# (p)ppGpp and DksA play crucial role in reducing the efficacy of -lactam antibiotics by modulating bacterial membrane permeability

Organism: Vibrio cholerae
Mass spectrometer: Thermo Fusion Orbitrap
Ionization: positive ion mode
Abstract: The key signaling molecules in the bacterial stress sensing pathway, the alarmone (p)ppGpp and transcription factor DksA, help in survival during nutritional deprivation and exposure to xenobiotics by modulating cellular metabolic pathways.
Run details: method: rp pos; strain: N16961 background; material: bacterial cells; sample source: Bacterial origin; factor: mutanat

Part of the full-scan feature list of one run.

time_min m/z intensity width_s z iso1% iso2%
6.34 181.0711 8.4e3 241 - - -
6.34 313.2141 6.6e3 112 - - -
6.34 181.0845 4.5e3 14 - - -
6.37 389.2396 4.1e4 7 - - -
6.37 429.2345 2.6e4 11 1 24 -
6.37 271.1709 1.3e4 7 - - -
6.37 457.7510 1.1e4 7 - - -
6.37 129.0545 6.1e3 21 - - -
6.37 243.2319 5.4e3 50 - - -
6.37 234.9463 5.2e3 16 - - -
6.37 158.1258 4.2e3 23 - - -
6.40 417.5492 1.5e4 7 - - -
6.40 263.1423 1.4e4 9 - - -
6.40 448.9107 1.2e4 30 - - -
6.40 82.9450 4.8e3 16 - - -
6.40 281.0512 4.1e3 12 - - -
6.43 508.2749 1.5e4 9 - - -
6.43 519.1389 1.5e4 296 - - -
6.43 155.0703 6.0e3 114 - - -
6.43 203.1067 4.3e3 30 - - -
6.43 168.0080 4.3e3 11 - - -
6.45 165.0909 1.7e4 9 - - -
6.45 523.7726 8.4e3 11 - - -
6.45 241.2050 7.5e3 117 - - -
6.45 357.2134 7.2e3 20 - - -
6.45 282.2793 6.5e3 140 - - -
6.48 595.8246 3.5e4 9 2 49 -
6.48 402.1986 3.1e4 5 - - -
6.48 477.1463 3.0e4 280 - - -
6.48 543.7933 3.0e4 7 2 38 -
6.48 417.2347 2.1e4 11 - - -
6.48 383.5524 1.4e4 9 - - -
6.48 531.3032 1.0e4 9 - - -
6.48 151.9746 6.5e3 75 - - -
6.48 173.0798 5.9e3 11 - - -
6.48 110.1046 5.9e3 9 - - -
6.48 83.0493 5.1e3 7 - - -
6.51 343.1495 1.7e4 9 - - -
6.51 169.0859 1.4e4 41 - - -
6.51 502.2649 1.2e4 9 - - -
6.51 226.1591 6.9e3 149 - - -
6.51 131.1180 6.5e3 76 - - -
6.51 125.1326 6.2e3 7 - - -
6.51 163.1118 5.5e3 20 - - -
6.51 139.0503 4.5e3 44 - - -
6.51 375.0951 4.3e3 18 - - -
6.54 514.2208 1.8e4 7 - - -
6.54 165.0910 1.7e4 23 - - -
6.54 191.0679 7.0e3 14 - - -
6.54 359.2106 6.7e3 80 - - -
6.54 326.2075 4.5e3 11 - - -
6.54 227.1643 4.3e3 18 - - -
6.57 349.1834 4.0e4 7 - - -
6.57 327.2015 2.6e4 7 - - -
6.57 181.0288 2.0e4 236 - - -
6.57 81.0172 5.6e3 32 - - -
6.57 181.0020 5.4e3 48 - - -
6.57 280.0969 5.3e3 25 - - -
6.57 173.0803 5.2e3 14 - - -
6.60 537.7934 3.5e4 5 2 36 -
6.60 521.7802 2.7e4 7 2 41 -
6.60 497.2666 2.4e4 5 - - -
6.60 238.0789 6.2e3 66 - - -
6.60 77.0599 6.0e3 34 - - -
6.60 81.0530 5.8e3 62 - - -
6.60 257.1360 5.2e3 41 - - -
6.60 131.9615 4.5e3 34 - - -
6.60 235.2462 4.5e3 23 - - -
6.60 179.1044 4.1e3 18 - - -
6.63 677.8413 3.3e4 7 2 71 -
6.63 288.1918 1.7e4 5 - - -
6.63 345.2134 1.6e4 7 - - -
6.63 135.0233 1.1e4 153 - - -
6.63 474.5846 1.1e4 9 - - -
6.63 146.0813 6.3e3 18 - - -
6.63 253.2527 6.2e3 174 - - -
6.63 139.1393 5.0e3 18 - - -
6.66 443.5705 1.6e4 7 - - -
6.66 306.2428 6.0e3 9 - - -
6.66 150.0060 5.1e3 28 - - -
6.66 172.1414 4.6e3 48 - - -
6.66 169.0472 4.6e3 23 - - -
6.66 171.0637 4.1e3 16 - - -
6.66 152.0165 4.1e3 20 - - -
6.69 116.1071 1.0e4 76 - - -
6.69 307.7155 8.8e3 7 - - -
6.69 149.1325 6.9e3 48 - - -
6.72 591.9253 4.1e4 5 3 63 -
6.72 332.2180 4.0e4 7 - - -
6.72 153.0339 2.4e4 208 - - -
6.72 621.8419 2.0e4 7 2 58 -
6.72 651.7891 1.9e4 9 - - -
6.72 223.0954 4.7e3 27 - - -
6.72 235.1905 4.6e3 14 - - -
6.72 159.9692 4.1e3 34 - - -
6.75 165.0523 8.1e3 23 - - -
6.75 394.3470 6.4e3 169 - - -
6.75 159.1381 5.6e3 25 - - -
6.75 165.1275 5.3e3 39 - - -
6.78 328.2232 4.6e4 7 - - -
6.78 143.0704 1.5e4 46 - - -
6.78 195.1228 6.5e3 18 - - -
6.78 302.2076 5.0e3 16 - - -
6.78 161.0962 4.6e3 12 - - -
6.81 503.2826 1.6e4 5 - - -
6.81 394.2337 1.4e4 7 - - -
6.81 213.1486 7.1e3 201 - - -
6.81 193.0288 5.6e3 12 - - -
6.81 173.0796 5.3e3 16 - - -
6.81 112.0758 4.9e3 21 - - -
6.81 217.0319 4.0e3 11 - - -
6.84 707.8624 1.8e4 7 2 88 -
6.84 171.0993 1.5e4 16 - - -
6.84 392.2181 1.4e4 11 - - -
6.84 72.0446 1.0e4 362 - - -
6.84 495.2447 9.5e3 12 - - -
6.84 227.1642 6.3e3 39 - - -
6.84 95.0605 5.9e3 21 - - -
6.84 203.1278 5.6e3 55 - - -
6.84 159.1129 5.0e3 21 - - -
6.84 205.1224 4.8e3 35 - - -
6.87 125.0598 1.7e4 142 - - -
6.87 603.3351 1.0e4 7 - - -
6.87 205.0119 9.2e3 158 - - -
6.87 270.2509 5.3e3 18 - - -
6.87 158.0812 5.1e3 7 - - -
6.87 176.9845 4.4e3 14 - - -
6.90 346.1973 2.8e4 11 - - -
6.90 458.2974 9.7e3 7 - - -
6.90 455.4072 8.5e3 188 - - -
6.90 242.2196 4.4e3 14 - - -
6.90 177.9925 4.3e3 7 - - -
6.90 257.2112 3.7e3 18 - - -
6.93 657.3932 3.7e4 5 - - -
6.93 445.2444 2.3e4 7 - - -
6.93 505.2293 2.1e4 7 - - -
6.93 223.1693 7.2e3 326 - - -
6.93 187.0965 6.0e3 130 - - -
6.93 252.1887 4.2e3 14 - - -
6.93 520.1392 4.1e3 12 - - -
6.96 536.6182 1.7e4 5 - - -
6.96 636.2987 1.3e4 7 - - -
6.96 399.2421 7.9e3 11 - - -
6.96 195.0628 7.6e3 11 - - -
6.96 117.1024 4.9e3 34 - - -
6.99 393.2095 3.8e4 7 - - -
6.99 518.2818 3.6e4 12 - - -
6.99 711.3729 2.6e4 7 2 75 -
6.99 371.2277 2.5e4 7 - - -
6.99 135.0441 1.6e4 14 - - -
6.99 501.2684 1.4e4 14 - - -
6.99 667.8569 1.1e4 7 - - -
6.99 157.0261 9.9e3 7 - - -
6.99 157.0859 9.8e3 341 - - -
6.99 88.0839 7.8e3 108 - - -
6.99 116.0166 5.9e3 89 - - -
6.99 360.1953 5.4e3 11 - - -
6.99 375.0951 5.3e3 16 - - -
7.02 173.0798 7.1e3 41 - - -
7.02 151.0753 6.4e3 35 - - -
7.02 239.0891 4.7e3 12 - - -
7.02 168.0080 4.5e3 44 - - -
7.05 551.7984 4.7e4 11 2 57 -
7.05 533.7258 4.4e4 5 - - -
7.05 394.1972 1.5e4 7 - - -
7.05 307.1905 6.9e3 124 - - -
7.05 70.9806 5.6e3 14 - - -
7.05 163.1482 4.8e3 21 - - -
7.08 432.5160 7.5e3 14 - - -
7.08 167.0682 6.7e3 92 - - -
7.08 136.0757 5.2e3 27 - - -
7.11 127.0754 3.0e4 62 - - -
7.11 209.1148 1.9e4 11 - - -
7.11 141.0911 1.8e4 106 - - -
7.11 151.0747 6.7e3 20 - - -
7.13 340.2596 4.3e4 7 1 18 -
7.13 362.2415 3.3e4 7 - - -
7.13 412.2397 3.0e4 7 - - -
7.13 751.3760 1.1e4 7 - - -
7.13 302.1445 6.1e3 48 - - -
7.13 145.0860 5.7e3 12 - - -
7.13 203.0162 4.8e3 20 - - -
7.16 760.9073 2.6e4 5 2 60 -
7.16 400.2501 1.5e4 7 - - -
7.16 574.2621 1.3e4 9 - - -
7.16 185.0808 1.2e4 20 - - -
7.16 417.2345 1.2e4 11 - - -
7.16 342.2389 1.0e4 16 - - -
7.16 215.0662 6.6e3 48 - - -
7.16 131.0704 5.3e3 32 - - -
7.16 311.2558 5.0e3 18 - - -
7.19 506.2670 1.6e4 11 3 100 -
7.19 169.1223 1.6e4 422 - - -
7.19 359.2106 6.7e3 23 - - -
7.19 253.2527 5.6e3 23 - - -
7.19 201.1122 5.0e3 73 - - -
7.22 109.0649 1.2e4 98 - - -
7.22 171.0628 5.5e3 14 - - -
7.22 313.2141 5.5e3 16 - - -
7.22 280.0968 5.3e3 20 - - -
